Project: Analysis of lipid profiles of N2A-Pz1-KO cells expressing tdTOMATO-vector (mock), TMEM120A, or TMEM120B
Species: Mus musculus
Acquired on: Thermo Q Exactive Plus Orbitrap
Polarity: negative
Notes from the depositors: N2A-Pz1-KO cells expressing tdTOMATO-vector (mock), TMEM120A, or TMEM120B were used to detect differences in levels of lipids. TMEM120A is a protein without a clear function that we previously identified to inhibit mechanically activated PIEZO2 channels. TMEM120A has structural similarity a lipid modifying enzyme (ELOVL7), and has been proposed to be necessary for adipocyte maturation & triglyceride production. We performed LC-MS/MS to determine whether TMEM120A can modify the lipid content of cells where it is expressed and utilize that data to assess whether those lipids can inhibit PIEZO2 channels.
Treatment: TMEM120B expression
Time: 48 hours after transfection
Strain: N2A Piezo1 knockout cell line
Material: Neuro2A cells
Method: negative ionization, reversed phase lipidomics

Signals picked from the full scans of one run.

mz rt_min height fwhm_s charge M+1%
213.1498 6.14 1.0e5 2 - -
213.1497 6.19 1.0e5 34 - -
211.1341 6.19 9.2e4 10 - -
206.0071 6.34 9.8e4 15 - -
209.1548 6.36 9.1e4 12 1 20
234.9758 6.40 1.7e5 17 - -
573.2319 6.43 6.3e4 16 1 27
203.0327 6.45 3.9e5 8 - -
461.1817 6.49 2.3e5 15 - -
444.9727 6.50 1.6e5 23 1 13
462.1850 6.53 6.5e4 15 1 16
202.9875 6.54 7.0e4 33 - -
220.9959 6.56 6.0e4 4 - -
477.1766 6.58 5.5e4 12 - -
250.9761 6.62 1.3e5 20 - -
285.1261 6.62 1.2e5 15 1 18
431.1713 6.62 4.9e4 12 - -
220.9959 6.63 6.6e4 6 - -
421.1423 6.64 6.3e4 11 - -
206.0071 6.66 8.7e4 15 - -
203.0327 6.68 3.8e5 13 - -
220.9960 6.71 6.2e4 5 - -
494.9694 6.74 2.9e5 33 1 13
223.0282 6.81 1.0e5 3 - -
220.9959 6.83 5.0e4 4 - -
211.1340 6.84 1.4e5 38 - -
229.1445 6.85 7.5e4 73 - -
223.0283 6.86 2.1e5 3 - -
239.1290 6.86 1.4e5 40 - -
556.2894 6.87 3.1e5 16 1 27
206.0071 6.88 9.5e4 7 - -
213.1497 6.90 9.6e4 12 - -
240.0593 6.94 1.8e5 13 1 8
218.0064 6.95 1.4e5 22 - -
223.0283 6.96 2.5e5 12 1 6
220.9959 6.96 5.2e4 9 - -
309.1707 6.96 1.9e5 15 - -
454.2211 6.98 8.1e4 13 1 24
234.9758 7.01 1.2e5 6 - -
544.9659 7.01 1.2e5 18 - -
218.0318 7.01 9.3e4 3 - -
217.0347 7.02 6.3e4 25 - -
462.1850 7.03 5.6e4 9 1 18
240.0593 7.05 1.2e5 6 - -
243.1601 7.05 8.3e4 26 - -
267.1602 7.08 1.5e5 49 1 17
676.1972 7.09 1.0e5 34 - -
315.2288 7.09 5.4e4 23 - -
202.9875 7.09 4.9e4 27 - -
448.3068 7.09 6.1e4 9 1 30
220.9960 7.09 5.6e4 27 - -
251.1653 7.10 6.0e4 40 - -
223.0284 7.11 1.1e5 7 - -
225.1497 7.11 1.0e5 10 - -
676.6987 7.11 8.5e4 39 - -
227.0540 7.12 9.6e4 21 - -
241.1446 7.15 8.3e4 13 - -
843.2489 7.15 5.4e4 34 - -
223.1340 7.16 8.6e4 6 - -
225.1497 7.19 1.3e5 5 - -
287.1501 7.19 6.3e4 11 - -
245.1758 7.20 2.0e5 16 1 15
223.1340 7.22 1.1e5 7 - -
343.1761 7.23 5.6e4 54 1 26
240.1324 7.24 8.2e4 10 - -
227.1653 7.31 7.7e4 75 - -
594.9631 7.31 7.5e4 15 1 16
327.1813 7.31 7.4e4 60 - -
241.1446 7.34 1.2e5 11 - -
348.2755 7.35 3.8e5 11 1 22
422.3276 7.41 5.4e4 12 1 29
227.0540 7.43 9.3e4 7 1 10
243.1965 7.43 6.3e4 7 - -
225.1109 7.47 6.6e4 11 1 15
365.1758 7.49 5.4e4 21 - -
218.0312 7.54 1.5e5 31 - -
239.0597 7.54 8.4e4 16 - -
644.9600 7.55 6.8e4 14 1 20
293.1793 7.56 1.1e5 11 - -
227.0541 7.56 9.9e4 9 - -
243.1965 7.60 8.2e4 11 - -
241.1446 7.65 1.7e5 21 - -
213.1497 7.66 1.1e5 41 - -
401.3020 7.67 1.0e5 14 1 30
421.1552 7.68 1.4e5 11 1 22
448.1741 7.69 1.0e5 10 - -
213.1496 7.70 1.4e5 12 1 15
570.3412 7.70 5.7e4 9 1 25
489.2128 7.71 9.0e4 10 - -
468.2471 7.72 8.1e4 19 - -
280.1667 7.72 4.9e4 9 - -
537.0162 7.73 4.9e4 97 - -
243.0855 7.74 8.5e4 29 - -
455.0135 7.75 9.4e4 104 - -
307.1584 7.75 6.2e4 11 - -
467.2438 7.76 2.6e5 22 - -
234.9758 7.76 9.0e4 57 - -
431.1840 7.76 6.6e4 11 1 41
362.2910 7.78 1.5e5 16 - -
674.1847 7.79 7.1e4 13 1 40
306.0263 7.79 6.1e4 51 - -
553.2842 7.79 5.1e4 5 - -
249.1496 7.80 1.7e5 17 1 18
498.2834 7.80 1.5e5 10 1 29
267.1514 7.80 1.1e5 13 - -
271.1914 7.80 7.5e4 18 - -
323.1063 7.81 7.5e4 8 - -
593.1598 7.81 6.7e4 13 - -
266.1475 7.82 1.7e5 11 - -
323.1896 7.83 1.0e5 3 - -
333.1351 7.83 7.0e4 11 - -
388.0294 7.83 6.1e4 62 - -
531.0444 7.83 5.1e4 46 - -
429.1539 7.84 1.5e5 16 - -
371.1722 7.84 7.2e4 13 - -
201.0255 7.85 2.3e5 26 - -
694.9579 7.85 6.9e4 15 - -
204.0358 7.85 5.7e4 13 - -
350.1253 7.86 2.4e5 15 - -
511.1567 7.86 1.1e5 15 1 18
348.1541 7.86 9.1e4 16 - -
222.0771 7.86 6.5e4 13 - -
309.1529 7.86 5.8e4 16 - -
237.1108 7.87 5.7e4 11 - -
663.2911 7.88 6.7e4 17 1 41
409.1665 7.89 7.8e4 12 - -
697.0270 7.89 6.4e4 13 1 46
311.2227 7.90 1.3e5 10 1 24
201.1497 7.90 6.5e4 43 - -
403.0000 7.90 5.3e4 7 - -
299.1486 7.92 9.8e4 13 - -
315.0751 7.92 7.3e4 11 - -
495.3800 7.92 4.9e4 12 - -
314.0779 7.93 1.1e5 11 1 12
379.1559 7.93 1.1e5 15 1 28
695.0299 7.93 8.7e4 13 - -
283.1551 7.94 9.3e4 74 - -
218.0317 7.95 2.0e5 2 - -
208.0979 7.95 1.2e5 14 1 14
338.1317 7.95 7.0e4 12 2 32
494.8856 7.96 1.5e5 22 - -
242.0823 7.97 1.9e5 8 - -
324.1929 7.97 5.8e4 9 - -
316.9074 7.98 3.6e5 23 - -
487.9009 7.98 1.1e5 20 - -
543.2569 7.98 7.1e4 10 1 27
279.1601 7.98 5.5e4 16 - -
284.9250 7.98 5.1e4 20 - -
223.1340 7.98 8.6e4 12 - -
323.1896 7.99 2.3e5 15 - -
469.0291 7.99 2.2e5 122 - -
551.0317 7.99 8.2e4 116 - -
476.8760 7.99 6.2e4 20 - -
466.8473 8.00 1.0e5 22 1 18
472.3277 8.00 5.1e4 6 - -
275.1685 8.01 1.9e5 3 - -
222.0771 8.01 7.8e4 15 - -
384.1427 8.01 5.8e4 19 - -
493.8660 8.02 1.8e5 21 - -
239.1264 8.03 2.1e5 11 1 15
498.2470 8.03 7.9e4 12 - -
220.9906 8.03 5.6e4 30 - -
427.8799 8.04 1.3e5 22 - -
320.9015 8.05 2.3e5 22 - -
403.1325 8.05 6.8e4 10 1 25
367.2119 8.05 7.7e4 11 - -
744.9539 8.05 6.9e4 11 - -
373.0104 8.06 1.6e5 113 - -
367.2160 8.06 1.1e5 13 1 29
464.8502 8.06 1.1e5 21 - -
524.2990 8.06 1.0e5 16 1 32
321.1293 8.06 8.7e4 10 - -
462.8532 8.06 5.2e4 18 - -
280.9308 8.07 1.3e5 21 - -
550.9099 8.07 5.2e4 16 - -
362.9815 8.07 5.1e4 17 - -
552.9069 8.07 4.9e4 9 - -
495.8631 8.08 8.6e4 20 - -
255.1602 8.09 2.3e5 32 - -
455.2413 8.09 1.5e5 13 1 24
273.2071 8.09 8.9e4 15 - -
474.8790 8.09 8.1e4 19 - -
322.8986 8.09 6.7e4 18 - -
485.1354 8.09 5.6e4 9 - -
277.1444 8.09 5.3e4 20 - -
215.1652 8.10 1.6e5 9 - -
618.2769 8.10 6.3e4 11 - -
491.8690 8.11 2.3e5 20 - -
489.8720 8.11 1.2e5 21 - -
282.9279 8.11 1.2e5 19 - -
493.8918 8.11 8.1e4 20 - -
323.1684 8.11 6.7e4 17 - -
239.1653 8.12 9.8e4 30 1 23
468.8443 8.12 5.9e4 17 - -
617.2733 8.13 1.8e5 12 - -
280.1667 8.14 2.0e5 11 - -
227.0540 8.14 1.6e5 37 1 10
201.0255 8.15 1.8e5 12 - -
450.3586 8.15 5.6e4 10 - -
518.2520 8.15 5.0e4 16 1 33
